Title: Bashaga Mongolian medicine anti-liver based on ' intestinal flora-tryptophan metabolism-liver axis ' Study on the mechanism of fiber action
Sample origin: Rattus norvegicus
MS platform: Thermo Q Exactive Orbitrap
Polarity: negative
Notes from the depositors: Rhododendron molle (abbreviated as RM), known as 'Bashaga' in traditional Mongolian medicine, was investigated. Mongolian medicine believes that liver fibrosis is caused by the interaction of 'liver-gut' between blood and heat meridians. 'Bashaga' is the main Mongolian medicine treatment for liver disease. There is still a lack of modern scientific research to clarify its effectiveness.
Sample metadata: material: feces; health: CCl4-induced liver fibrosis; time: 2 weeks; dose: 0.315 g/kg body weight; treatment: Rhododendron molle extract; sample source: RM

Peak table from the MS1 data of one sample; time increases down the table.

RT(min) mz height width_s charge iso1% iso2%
3.84 421.153 4.6e5 25 - - -
3.84 351.217 4.3e5 32 - - -
3.84 361.093 4.0e5 21 - - -
3.84 553.338 3.8e5 28 - - -
3.84 351.111 3.7e5 17 - - -
3.84 633.244 3.6e5 11 - - -
3.84 297.134 3.4e5 32 - - -
3.84 308.005 3.3e5 8 - - -
3.84 289.111 3.2e5 15 - - -
3.84 337.132 3.0e5 23 - - -
3.84 619.277 2.5e5 8 - - -
3.84 574.305 2.2e5 19 - - -
3.84 345.192 2.2e5 26 - - -
3.84 599.176 2.1e5 13 - - -
3.84 414.080 1.7e5 8 - - -
3.84 423.203 1.3e5 41 - - -
3.84 485.275 1.2e5 28 - - -
3.88 501.216 5.0e5 23 1 41 -
3.88 525.307 5.0e5 32 1 24 -
3.88 369.228 4.8e5 66 - - -
3.88 551.322 4.3e5 17 1 35 -
3.88 299.186 4.1e5 28 - - -
3.88 470.229 3.9e5 15 - - -
3.88 279.091 3.2e5 11 - - -
3.88 267.124 3.1e5 21 - - -
3.88 381.159 2.9e5 26 - - -
3.88 391.104 2.9e5 13 - - -
3.88 425.185 2.8e5 28 - - -
3.88 555.264 2.4e5 47 - - -
3.88 575.287 2.3e5 11 - - -
3.88 545.278 2.2e5 32 - - -
3.88 851.385 2.1e5 15 - - -
3.88 329.197 1.9e5 45 - - -
3.88 510.315 1.7e5 41 - - -
3.88 583.257 1.6e5 41 - - -
3.88 557.202 1.3e5 13 - - -
3.88 535.291 1.2e5 32 - - -
3.88 540.325 1.2e5 36 - - -
3.88 515.231 1.2e5 21 - - -
3.91 881.396 5.7e5 11 - - -
3.91 293.106 5.7e5 11 - - -
3.91 387.149 5.3e5 21 - - -
3.91 493.300 5.2e5 9 - - -
3.91 571.219 5.2e5 13 - - -
3.91 163.039 5.1e5 11 - - -
3.91 449.146 5.0e5 9 - - -
3.91 237.076 5.0e5 9 - - -
3.91 439.187 5.0e5 9 - - -
3.91 431.044 4.8e5 6 - - -
3.91 265.144 3.6e5 19 - - -
3.91 297.170 3.6e5 34 - - -
3.91 337.166 3.3e5 15 - - -
3.91 489.252 3.3e5 13 - - -
3.91 541.338 3.1e5 30 - - -
3.91 537.306 2.6e5 43 - - -
3.91 259.181 2.6e5 19 - - -
3.91 557.278 2.4e5 28 - - -
3.91 417.195 2.3e5 51 - - -
3.91 327.181 2.2e5 34 - - -
3.91 445.328 2.2e5 11 - - -
3.91 343.176 2.2e5 36 - - -
3.91 499.328 2.2e5 34 - - -
3.91 569.333 2.0e5 26 - - -
3.91 603.320 1.9e5 39 - - -
3.91 387.185 1.9e5 9 - - -
3.91 493.280 1.8e5 56 - - -
3.91 555.317 1.8e5 32 - - -
3.91 321.137 1.7e5 26 - - -
3.91 371.207 1.6e5 41 - - -
3.91 353.161 1.6e5 15 - - -
3.91 353.197 1.6e5 47 - - -
3.91 553.247 1.5e5 21 - - -
3.91 599.289 1.4e5 24 - - -
3.91 384.211 1.4e5 30 - - -
3.91 585.272 1.3e5 36 - - -
3.91 411.148 1.2e5 17 - - -
3.95 401.218 5.4e5 32 1 24 -
3.95 339.181 5.3e5 21 - - -
3.95 385.223 5.1e5 49 1 33 -
3.95 439.269 5.1e5 26 - - -
3.95 267.160 4.7e5 21 - - -
3.95 437.254 4.3e5 32 - - -
3.95 409.223 4.1e5 36 - - -
3.95 195.102 4.1e5 11 - - -
3.95 420.214 3.9e5 9 - - -
3.95 301.108 3.5e5 15 - - -
3.95 507.296 3.1e5 39 - - -
3.95 378.119 2.8e5 17 - - -
3.95 395.208 2.6e5 30 - - -
3.95 373.187 2.5e5 28 - - -
3.95 567.353 2.5e5 36 - - -
3.95 483.237 2.4e5 11 - - -
3.95 544.313 2.2e5 34 - - -
3.95 651.291 2.1e5 23 - - -
3.95 541.247 2.0e5 41 - - -
3.95 408.224 1.9e5 19 - - -
3.95 325.166 1.8e5 28 - - -
3.95 457.190 1.8e5 30 - - -
3.95 561.273 1.7e5 36 - - -
3.95 450.234 1.7e5 30 - - -
3.95 369.192 1.6e5 38 - - -
3.95 419.265 1.4e5 23 - - -
3.95 413.218 1.4e5 49 - - -
3.95 659.329 1.3e5 11 - - -
3.95 365.163 1.1e5 32 - - -
3.95 357.228 9.9e4 26 - - -
3.99 637.276 5.5e5 15 - - -
3.99 581.166 5.2e5 11 - - -
3.99 279.123 4.8e5 15 - - -
3.99 235.064 4.6e5 11 - - -
3.99 445.226 4.5e5 9 - - -
3.99 341.197 4.3e5 58 - - -
3.99 521.312 3.8e5 52 1 31 -
3.99 515.313 3.5e5 13 - - -
3.99 225.076 3.5e5 9 - - -
3.99 885.428 3.4e5 9 - - -
3.99 413.163 3.3e5 54 - - -
3.99 599.213 3.3e5 13 - - -
3.99 388.242 2.3e5 26 - - -
3.99 555.353 2.2e5 34 - - -
3.99 465.248 2.1e5 19 - - -
3.99 482.261 2.0e5 9 - - -
3.99 948.424 1.8e5 9 - - -
3.99 435.238 1.7e5 49 - - -
3.99 433.244 1.6e5 21 - - -
3.99 335.152 1.6e5 22 - - -
3.99 341.160 1.4e5 34 - - -
3.99 387.203 1.4e5 28 - - -
3.99 407.208 1.4e5 56 - - -
3.99 589.303 1.3e5 13 - - -
3.99 455.174 1.2e5 34 - - -
4.02 424.161 5.8e5 11 - - -
4.02 456.272 5.7e5 9 - - -
4.02 537.343 5.6e5 19 1 38 -
4.02 430.227 5.0e5 15 1 43 -
4.02 509.311 4.8e5 47 - - -
4.02 689.286 3.6e5 9 - - -
4.02 569.203 3.3e5 17 - - -
4.02 605.298 3.0e5 11 - - -
4.02 429.251 2.6e5 11 - - -
4.02 700.271 2.1e5 9 - - -
4.02 517.281 1.9e5 17 - - -
4.02 277.108 1.8e5 9 - - -
4.02 478.316 1.5e5 26 - - -
4.02 415.234 1.2e5 50 - - -
4.02 543.353 1.1e5 26 - - -
4.06 443.312 5.5e5 9 - - -
4.06 227.092 4.7e5 9 - - -
4.06 377.124 4.4e5 11 - - -
4.06 155.107 3.2e5 13 - - -
4.06 385.132 2.9e5 19 - - -
4.06 549.307 2.4e5 26 - - -
4.06 325.202 2.3e5 37 - - -
4.06 484.255 1.9e5 11 - - -
4.06 587.289 1.2e5 24 - - -
4.09 569.279 4.6e5 15 - - -
4.09 132.867 4.6e5 69 - - -
4.09 301.202 4.2e5 15 - - -
4.09 363.238 3.3e5 11 - - -
4.09 527.268 2.8e5 34 - - -
4.09 451.200 2.7e5 38 - - -
4.09 555.225 2.4e5 15 - - -
4.09 343.120 2.1e5 19 - - -
4.09 505.281 2.1e5 26 - - -
4.09 419.313 1.8e5 15 - - -
4.09 255.160 1.7e5 17 - - -
4.09 327.091 1.7e5 11 - - -
4.09 571.293 1.6e5 43 - - -
4.09 459.206 1.3e5 15 - - -
4.13 440.275 5.7e5 13 - - -
4.13 353.233 4.8e5 15 - - -
4.13 379.249 4.6e5 28 1 26 -
4.13 139.112 4.2e5 11 - - -
4.13 539.322 4.2e5 41 - - -
4.13 523.327 4.0e5 80 - - -
4.13 309.134 3.9e5 13 - - -
4.13 401.254 3.3e5 13 - - -
4.13 413.256 3.3e5 11 - - -
4.13 483.206 3.1e5 34 - - -
4.13 409.259 3.1e5 30 - - -
4.13 316.135 2.8e5 19 - - -
4.13 811.317 2.5e5 9 - - -
4.13 597.197 2.4e5 11 - - -
4.13 455.138 2.1e5 9 - - -
4.13 443.174 1.9e5 24 - - -
4.13 407.244 1.9e5 15 - - -
4.13 393.264 1.9e5 15 - - -
4.13 467.211 1.8e5 37 - - -
4.13 567.187 1.5e5 26 - - -
4.13 847.355 1.5e5 9 - - -
4.13 355.213 1.5e5 43 - - -
4.13 542.297 1.4e5 19 - - -
4.13 438.271 1.4e5 30 - - -
4.13 436.255 1.3e5 30 - - -
4.16 281.139 5.7e5 11 - - -
4.16 877.366 2.9e5 13 - - -
4.16 411.206 2.4e5 11 - - -
4.16 269.176 2.1e5 15 - - -
4.16 486.188 2.1e5 9 - - -
4.16 295.155 2.1e5 41 - - -
4.16 571.348 1.1e5 24 - - -
4.16 253.144 8.6e4 19 - - -
4.20 239.092 3.7e5 13 - - -
4.20 288.051 3.3e5 9 - - -
4.20 552.271 2.5e5 9 - - -
4.20 615.234 1.9e5 13 - - -
4.20 520.336 1.7e5 15 - - -
4.20 597.274 1.3e5 26 - - -
4.20 419.172 1.2e5 11 - - -
4.20 335.186 1.1e5 17 - - -
4.24 543.263 3.4e5 15 - - -
4.24 213.113 2.9e5 11 - - -
4.24 134.864 2.9e5 67 - - -
4.24 629.260 1.4e5 9 - - -
4.24 559.294 1.1e5 24 - - -
4.24 441.297 1.0e5 15 - - -
4.27 611.344 5.1e5 15 - - -
4.27 459.252 4.4e5 8 - - -
4.27 491.263 4.3e5 13 - - -
4.27 496.273 3.6e5 11 1 39 -
4.27 466.266 3.3e5 11 - - -
4.27 613.229 2.4e5 13 - - -
4.27 565.247 2.1e5 13 - - -
4.27 399.184 2.1e5 15 - - -
4.27 508.253 2.0e5 11 1 52 -
4.27 523.200 2.0e5 11 - - -
4.27 311.186 1.8e5 30 - - -
4.31 477.286 4.0e5 37 - - -
4.31 433.259 3.7e5 17 1 26 -
4.31 385.093 3.4e5 9 - - -
4.31 449.254 3.1e5 28 - - -
4.31 283.097 2.8e5 8 - - -
4.31 445.328 2.5e5 8 - - -
4.31 583.219 2.3e5 13 - - -
4.31 408.224 2.3e5 6 - - -
4.31 481.280 2.0e5 26 - - -
4.31 421.225 1.6e5 24 - - -
4.31 492.304 1.6e5 47 - - -
4.31 417.249 1.4e5 32 - - -
4.31 309.171 1.4e5 26 - - -
4.31 247.101 1.3e5 9 - - -
4.31 471.241 1.0e5 15 - - -
4.31 399.148 1.0e5 11 - - -
4.31 471.259 8.3e4 13 - - -
4.31 447.238 8.1e4 17 - - -
4.34 464.218 5.1e5 9 - - -
4.34 251.129 4.9e5 11 - - -
4.34 435.275 3.5e5 15 - - -
4.34 525.343 2.6e5 58 - - -
4.34 467.231 2.5e5 11 - - -
4.34 401.233 2.2e5 17 - - -
4.34 519.296 1.9e5 58 - - -
4.34 403.216 1.6e5 11 - - -
4.34 425.254 1.1e5 26 - - -
4.34 359.280 9.7e4 11 - - -
4.38 473.327 5.2e5 11 - - -
4.38 361.286 4.9e5 9 - - -
4.38 501.285 4.3e5 22 1 34 -
4.38 429.194 4.2e5 9 1 30 -
4.38 569.240 3.5e5 13 - - -
4.38 537.176 3.0e5 19 - - -
4.38 393.228 2.9e5 67 - - -
4.38 347.151 2.5e5 19 - - -
4.38 469.263 1.6e5 9 - - -
4.38 569.369 1.4e5 41 - - -
4.38 524.330 1.3e5 37 - - -
4.38 554.341 8.7e4 17 - - -
4.38 207.918 7.6e4 13 - - -
4.42 429.333 5.6e5 9 - - -
4.42 419.244 4.5e5 45 1 27 -
4.42 507.205 3.1e5 22 - - -
4.42 551.359 3.0e5 26 1 32 -
4.42 342.200 7.1e4 9 - - -
4.45 244.043 5.1e5 7 1 25 -
4.45 517.098 5.0e5 9 - - -
4.45 831.562 4.2e5 17 1 43 -
4.45 550.187 1.9e5 9 - - -
4.45 355.249 1.7e5 19 - - -
4.45 224.826 1.7e5 28 - - -
4.45 506.320 1.6e5 82 - - -
4.45 399.238 1.6e5 50 - - -
4.45 201.801 1.3e5 19 - - -
4.45 751.231 1.3e5 11 - - -
4.45 101.820 9.9e4 15 - - -
4.45 571.327 8.9e4 13 - - -
4.49 243.899 4.1e5 28 - - -
4.49 316.117 3.8e5 24 - - -
4.49 609.329 2.5e5 9 - - -
4.49 471.275 2.1e5 19 - - -
4.49 403.140 2.1e5 13 - - -
4.49 499.270 1.4e5 13 - - -
4.49 136.862 1.4e5 32 - - -
4.49 468.259 1.2e5 19 - - -
4.49 530.333 1.1e5 17 - - -
4.52 256.061 5.6e5 9 - - -
4.52 347.186 3.1e5 17 - - -
4.52 473.255 2.3e5 34 - - -
4.52 269.045 2.2e5 9 - - -
4.52 605.298 1.2e5 13 - - -
4.52 333.137 1.2e5 9 - - -
4.52 185.865 1.1e5 11 - - -
4.52 463.270 1.1e5 76 - - -
4.52 397.169 1.0e5 19 - - -
4.52 225.926 8.8e4 11 - - -
4.52 545.314 8.6e4 34 - - -
4.52 259.181 8.0e4 9 - - -
4.56 357.061 5.9e5 9 - - -
4.56 489.286 3.5e5 54 - - -
4.56 465.286 2.1e5 17 - - -
4.56 520.336 1.8e5 13 - - -
4.56 525.252 1.6e5 22 - - -
4.56 578.228 1.4e5 19 - - -
4.56 428.228 1.4e5 9 - - -
4.56 537.379 1.3e5 17 - - -
4.56 356.208 1.1e5 9 - - -
4.56 343.120 9.2e4 22 - - -
4.56 451.216 7.2e4 21 - - -
4.56 286.072 6.8e4 13 - - -
4.56 249.997 5.3e4 13 - - -
4.60 505.317 5.9e5 24 - - -
4.60 462.322 5.6e5 11 1 23 -
4.60 493.317 5.6e5 65 1 34 -
4.60 315.124 5.6e5 11 - - -
4.60 491.301 5.2e5 45 - - -
4.60 958.473 4.9e5 9 1 42 -
4.60 425.291 3.6e5 9 - - -
4.60 529.283 3.4e5 11 - - -
4.60 359.208 2.8e5 15 - - -
4.60 773.519 2.7e5 9 - - -
4.60 331.122 2.7e5 9 - - -
4.60 435.287 2.7e5 13 - - -
4.60 531.297 2.5e5 50 - - -
4.60 893.576 2.4e5 6 - - -
4.60 183.138 2.3e5 9 - - -
4.60 585.309 2.3e5 56 - - -
4.60 537.254 2.1e5 30 - - -
4.60 521.259 2.1e5 9 - - -
4.60 419.210 2.0e5 17 - - -
4.60 541.283 2.0e5 39 - - -
4.60 439.179 1.8e5 13 - - -
4.60 357.228 1.8e5 17 - - -
4.60 374.104 1.8e5 13 - - -
4.60 447.275 1.7e5 26 - - -
4.60 434.239 1.6e5 15 - - -
4.60 473.275 1.3e5 28 - - -
4.60 391.213 9.1e4 37 - - -
4.63 487.237 5.6e5 11 - - -
4.63 915.492 5.3e5 9 1 55 -
4.63 327.123 5.1e5 9 - - -
4.63 377.200 4.8e5 15 - - -
4.63 371.244 4.7e5 17 1 19 -
4.63 420.130 4.7e5 9 - - -
4.63 873.608 4.4e5 9 1 60 -
4.63 492.258 4.3e5 13 1 36 -
4.63 470.275 3.5e5 11 - - -
4.63 507.332 3.4e5 63 1 38 -
4.63 395.244 3.2e5 62 - - -
4.63 596.192 3.0e5 11 - - -
4.63 293.139 2.7e5 11 - - -
4.63 537.236 2.5e5 13 - - -
4.63 615.282 2.2e5 9 - - -
4.63 909.608 2.2e5 11 - - -
4.63 829.546 2.1e5 9 - - -
4.63 160.024 2.1e5 13 - - -
4.63 570.200 2.1e5 13 - - -
4.63 166.021 1.9e5 13 - - -
4.63 507.273 1.5e5 15 - - -
4.63 107.341 1.5e5 11 - - -
4.63 107.340 1.5e5 11 - - -
4.67 323.186 5.8e5 13 - - -
4.67 390.119 5.4e5 9 - - -
4.67 528.318 4.7e5 11 - - -
4.67 491.119 4.5e5 9 - - -
4.67 555.298 4.5e5 26 1 45 -
4.67 135.970 4.1e5 22 - - -
4.67 550.301 3.6e5 11 - - -
4.67 509.348 3.3e5 84 - - -
4.67 505.353 2.0e5 9 - - -
4.67 433.223 1.6e5 17 - - -
4.67 441.194 1.4e5 19 - - -
4.67 553.248 1.3e5 28 - - -
4.67 587.325 1.3e5 41 - - -
4.67 451.306 1.2e5 17 - - -
4.67 580.313 1.1e5 15 - - -
4.70 547.294 4.5e5 13 - - -
4.70 539.268 2.5e5 45 1 23 -
4.70 403.270 1.8e5 15 - - -
4.70 539.359 1.7e5 67 - - -
4.70 496.336 1.4e5 37 - - -
4.70 549.343 1.3e5 43 - - -
4.70 491.242 9.9e4 11 - - -
4.70 569.369 8.1e4 6 - - -
4.70 571.348 5.8e4 13 - - -
4.74 459.275 2.9e5 17 - - -
4.74 525.289 1.9e5 13 - - -
4.74 437.302 1.9e5 9 - - -
4.74 419.280 1.8e5 35 - - -
4.74 403.189 1.7e5 11 - - -
4.74 542.315 1.4e5 15 - - -
4.74 453.234 1.3e5 11 - - -
